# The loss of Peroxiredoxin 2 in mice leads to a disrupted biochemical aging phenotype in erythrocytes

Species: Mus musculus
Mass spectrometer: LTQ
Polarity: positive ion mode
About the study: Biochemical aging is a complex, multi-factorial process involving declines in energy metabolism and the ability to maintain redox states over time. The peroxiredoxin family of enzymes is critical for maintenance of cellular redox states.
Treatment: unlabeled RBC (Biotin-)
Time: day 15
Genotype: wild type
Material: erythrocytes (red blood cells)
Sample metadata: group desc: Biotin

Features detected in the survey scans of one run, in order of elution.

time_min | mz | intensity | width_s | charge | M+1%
6.10 | 676.4 | 1.3e4 | 4 | - | -
6.10 | 317.4 | 1.2e4 | 4 | - | -
6.10 | 511.0 | 1.1e4 | 6 | - | -
6.11 | 434.7 | 4.4e4 | 4 | - | -
6.11 | 818.4 | 4.3e4 | 5 | - | -
6.11 | 774.4 | 3.1e4 | 4 | - | -
6.11 | 306.3 | 3.0e4 | 4 | - | -
6.11 | 318.7 | 2.8e4 | 2 | - | -
6.11 | 646.4 | 2.5e4 | 3 | - | -
6.11 | 490.2 | 2.4e4 | 5 | - | -
6.11 | 336.4 | 2.3e4 | 3 | - | -
6.11 | 842.1 | 2.3e4 | 4 | - | -
6.11 | 239.2 | 2.2e4 | 13 | - | -
6.11 | 361.4 | 2.0e4 | 14 | - | -
6.11 | 509.8 | 2.0e4 | 2 | - | -
6.11 | 344.1 | 1.9e4 | 3 | - | -
6.11 | 716.3 | 1.7e4 | 8 | - | -
6.11 | 357.3 | 1.7e4 | 6 | - | -
6.11 | 674.2 | 1.5e4 | 7 | - | -
6.11 | 634.4 | 1.5e4 | 2 | - | -
6.11 | 875.5 | 1.3e4 | 3 | - | -
6.11 | 386.5 | 1.3e4 | 5 | - | -
6.11 | 462.6 | 1.1e4 | 3 | - | -
6.11 | 552.5 | 1.1e4 | 6 | - | -
6.11 | 922.5 | 1.1e4 | 4 | - | -
6.11 | 435.9 | 4.8e4 | 3 | - | -
6.11 | 831.2 | 3.6e4 | 3 | - | -
6.11 | 192.0 | 3.5e4 | 16 | - | -
6.11 | 414.2 | 3.0e4 | 3 | - | -
6.11 | 681.5 | 2.9e4 | 6 | - | -
6.11 | 332.1 | 2.9e4 | 5 | - | -
6.11 | 852.2 | 2.7e4 | 2 | - | -
6.11 | 388.3 | 2.4e4 | 9 | - | -
6.11 | 691.7 | 2.3e4 | 4 | - | -
6.11 | 739.4 | 2.2e4 | 8 | 1 | 70
6.11 | 321.2 | 2.2e4 | 6 | - | -
6.11 | 692.5 | 2.1e4 | 5 | - | -
6.11 | 900.4 | 2.1e4 | 5 | 1 | 66
6.11 | 730.4 | 2.0e4 | 6 | 1 | 67
6.11 | 600.2 | 1.9e4 | 4 | - | -
6.11 | 717.1 | 1.8e4 | 6 | - | -
6.11 | 343.4 | 1.7e4 | 7 | - | -
6.11 | 671.7 | 1.7e4 | 4 | - | -
6.11 | 880.3 | 1.6e4 | 10 | - | -
6.11 | 264.1 | 1.5e4 | 4 | - | -
6.11 | 871.5 | 1.5e4 | 6 | - | -
6.11 | 253.2 | 1.4e4 | 4 | - | -
6.11 | 837.6 | 1.4e4 | 5 | - | -
6.11 | 371.4 | 1.4e4 | 10 | - | -
6.11 | 538.5 | 1.4e4 | 7 | - | -
6.11 | 249.1 | 1.2e4 | 4 | - | -
6.11 | 374.5 | 1.2e4 | 4 | - | -
6.11 | 543.5 | 1.1e4 | 2 | - | -
6.11 | 726.4 | 1.1e4 | 2 | - | -
6.11 | 314.9 | 1.0e4 | 3 | - | -
6.11 | 756.3 | 9.6e3 | 4 | - | -
6.11 | 649.9 | 9.0e3 | 2 | - | -
6.12 | 223.1 | 4.9e4 | 28 | - | -
6.12 | 381.6 | 2.8e4 | 5 | - | -
6.12 | 775.3 | 2.7e4 | 2 | - | -
6.12 | 436.5 | 2.3e4 | 3 | - | -
6.12 | 389.3 | 2.0e4 | 6 | - | -
6.12 | 291.2 | 2.0e4 | 6 | - | -
6.12 | 231.1 | 1.8e4 | 6 | - | -
6.12 | 236.1 | 1.7e4 | 3 | - | -
6.12 | 702.8 | 1.0e4 | 2 | - | -
6.12 | 252.1 | 6.8e3 | 6 | - | -
6.13 | 659.8 | 2.8e4 | 2 | - | -
6.13 | 334.3 | 2.1e4 | 2 | - | -
6.13 | 859.5 | 1.5e4 | 5 | - | -
6.14 | 326.7 | 6.0e4 | 7 | - | -
6.14 | 746.4 | 5.1e4 | 6 | - | -
6.14 | 896.8 | 3.2e4 | 3 | 1 | 90
6.14 | 428.1 | 2.6e4 | 11 | - | -
6.14 | 367.3 | 2.5e4 | 7 | - | -
6.14 | 352.4 | 2.5e4 | 2 | - | -
6.14 | 886.8 | 1.8e4 | 2 | - | -
6.14 | 228.2 | 1.5e4 | 4 | - | -
6.14 | 342.2 | 1.5e4 | 9 | - | -
6.14 | 902.5 | 1.3e4 | 5 | - | -
6.14 | 711.6 | 9.6e3 | 2 | - | -
6.14 | 224.0 | 5.0e4 | 23 | - | -
6.14 | 637.5 | 4.4e4 | 3 | 1 | 41
6.14 | 839.5 | 1.9e4 | 3 | - | -
6.14 | 640.5 | 1.2e4 | 7 | - | -
6.14 | 214.3 | 1.1e4 | 9 | - | -
6.15 | 615.5 | 4.5e4 | 2 | - | -
6.15 | 546.2 | 3.6e4 | 3 | - | -
6.15 | 483.2 | 3.0e4 | 7 | - | -
6.15 | 382.3 | 2.7e4 | 3 | - | -
6.15 | 767.4 | 2.7e4 | 4 | - | -
6.15 | 259.1 | 2.0e4 | 12 | - | -
6.15 | 320.1 | 2.0e4 | 13 | - | -
6.15 | 250.2 | 1.9e4 | 6 | - | -
6.15 | 923.4 | 1.8e4 | 5 | - | -
6.15 | 821.3 | 1.7e4 | 3 | 1 | 75
6.15 | 460.2 | 1.5e4 | 2 | - | -
6.15 | 861.7 | 1.5e4 | 5 | - | -
6.15 | 536.3 | 1.3e4 | 4 | - | -
6.15 | 916.2 | 1.3e4 | 4 | - | -
6.16 | 330.8 | 5.8e4 | 13 | - | -
6.16 | 616.4 | 3.3e4 | 5 | - | -
6.16 | 509.6 | 2.7e4 | 2 | - | -
6.16 | 317.0 | 2.2e4 | 3 | - | -
6.16 | 846.9 | 1.8e4 | 7 | - | -
6.16 | 710.5 | 1.8e4 | 4 | - | -
6.16 | 379.9 | 1.7e4 | 6 | - | -
6.16 | 877.5 | 1.6e4 | 11 | - | -
6.16 | 405.8 | 1.6e4 | 4 | - | -
6.16 | 276.1 | 1.3e4 | 6 | - | -
6.16 | 631.4 | 1.1e4 | 5 | - | -
6.16 | 304.5 | 5.9e4 | 6 | - | -
6.16 | 739.7 | 3.0e4 | 3 | - | -
6.16 | 232.1 | 2.8e4 | 22 | - | -
6.16 | 301.9 | 2.3e4 | 3 | - | -
6.16 | 270.1 | 2.0e4 | 14 | - | -
6.16 | 868.6 | 1.6e4 | 4 | - | -
6.16 | 465.2 | 1.5e4 | 9 | - | -
6.16 | 242.0 | 1.5e4 | 3 | - | -
6.16 | 722.3 | 1.4e4 | 4 | - | -
6.16 | 430.0 | 9.4e3 | 4 | - | -
6.17 | 571.5 | 5.4e4 | 2 | - | -
6.17 | 525.4 | 4.1e4 | 4 | - | -
6.17 | 819.4 | 3.8e4 | 2 | - | -
6.17 | 313.3 | 2.9e4 | 6 | - | -
6.17 | 281.2 | 2.8e4 | 2 | - | -
6.17 | 220.1 | 2.6e4 | 4 | - | -
6.17 | 387.3 | 2.6e4 | 10 | - | -
6.17 | 331.8 | 2.5e4 | 5 | - | -
6.17 | 404.4 | 2.4e4 | 4 | - | -
6.17 | 274.2 | 2.2e4 | 9 | - | -
6.17 | 262.2 | 2.1e4 | 8 | - | -
6.17 | 290.1 | 2.0e4 | 11 | - | -
6.17 | 403.4 | 2.0e4 | 18 | - | -
6.17 | 480.2 | 1.6e4 | 12 | - | -
6.17 | 160.3 | 1.6e4 | 3 | - | -
6.17 | 731.0 | 1.5e4 | 3 | - | -
6.17 | 266.1 | 1.3e4 | 8 | - | -
6.17 | 925.7 | 1.1e4 | 3 | - | -
6.17 | 179.1 | 4.6e4 | 19 | - | -
6.17 | 510.4 | 4.0e4 | 2 | - | -
6.17 | 400.4 | 3.3e4 | 6 | - | -
6.17 | 337.0 | 3.1e4 | 12 | - | -
6.17 | 700.6 | 3.1e4 | 4 | - | -
6.17 | 572.2 | 3.0e4 | 3 | - | -
6.17 | 323.2 | 3.0e4 | 5 | - | -
6.17 | 406.3 | 2.9e4 | 9 | - | -
6.17 | 827.0 | 2.8e4 | 4 | - | -
6.17 | 296.1 | 2.7e4 | 6 | - | -
6.17 | 508.4 | 2.5e4 | 2 | - | -
6.17 | 235.1 | 2.1e4 | 25 | - | -
6.17 | 496.3 | 2.1e4 | 10 | - | -
6.17 | 568.1 | 2.0e4 | 2 | - | -
6.17 | 378.3 | 2.0e4 | 10 | - | -
6.17 | 608.4 | 1.7e4 | 2 | - | -
6.17 | 845.8 | 1.7e4 | 3 | - | -
6.17 | 550.1 | 1.5e4 | 5 | - | -
6.17 | 127.2 | 1.3e4 | 6 | - | -
6.17 | 452.0 | 1.2e4 | 5 | - | -
6.18 | 748.5 | 6.1e4 | 5 | - | -
6.18 | 549.5 | 5.4e4 | 2 | - | -
6.18 | 356.3 | 4.2e4 | 14 | - | -
6.18 | 528.3 | 3.1e4 | 12 | - | -
6.18 | 723.7 | 2.8e4 | 4 | - | -
6.18 | 582.5 | 2.4e4 | 2 | - | -
6.18 | 344.4 | 2.3e4 | 3 | - | -
6.18 | 273.2 | 2.3e4 | 22 | - | -
6.18 | 289.1 | 2.2e4 | 3 | - | -
6.18 | 773.4 | 2.2e4 | 4 | - | -
6.18 | 162.3 | 2.0e4 | 5 | - | -
6.18 | 226.1 | 2.0e4 | 15 | - | -
6.18 | 759.8 | 1.8e4 | 6 | - | -
6.18 | 534.2 | 1.8e4 | 3 | - | -
6.18 | 664.3 | 1.8e4 | 4 | - | -
6.18 | 459.5 | 1.7e4 | 4 | - | -
6.18 | 561.5 | 1.6e4 | 4 | - | -
6.18 | 533.2 | 1.6e4 | 3 | - | -
6.18 | 365.3 | 1.6e4 | 6 | - | -
6.18 | 490.4 | 1.3e4 | 4 | - | -
6.19 | 852.2 | 4.1e4 | 3 | - | -
6.19 | 255.2 | 3.6e4 | 19 | - | -
6.19 | 332.8 | 3.4e4 | 11 | - | -
6.19 | 280.1 | 2.6e4 | 7 | - | -
6.19 | 506.2 | 2.4e4 | 7 | - | -
6.19 | 548.3 | 2.0e4 | 4 | - | -
6.19 | 585.3 | 1.8e4 | 5 | - | -
6.19 | 345.2 | 1.8e4 | 15 | - | -
6.19 | 542.1 | 1.6e4 | 5 | - | -
6.19 | 379.5 | 1.5e4 | 2 | - | -
6.19 | 613.4 | 1.3e4 | 3 | - | -
6.19 | 381.1 | 1.3e4 | 7 | - | -
6.19 | 493.2 | 1.1e4 | 5 | - | -
6.19 | 252.0 | 9.7e3 | 3 | - | -
6.20 | 689.4 | 6.0e4 | 2 | 1 | 35
6.20 | 804.4 | 4.6e4 | 4 | - | -
6.20 | 507.3 | 3.1e4 | 8 | - | -
6.20 | 301.2 | 2.9e4 | 11 | - | -
6.20 | 797.6 | 2.8e4 | 4 | - | -
6.20 | 327.9 | 2.6e4 | 6 | - | -
6.20 | 520.1 | 2.3e4 | 10 | - | -
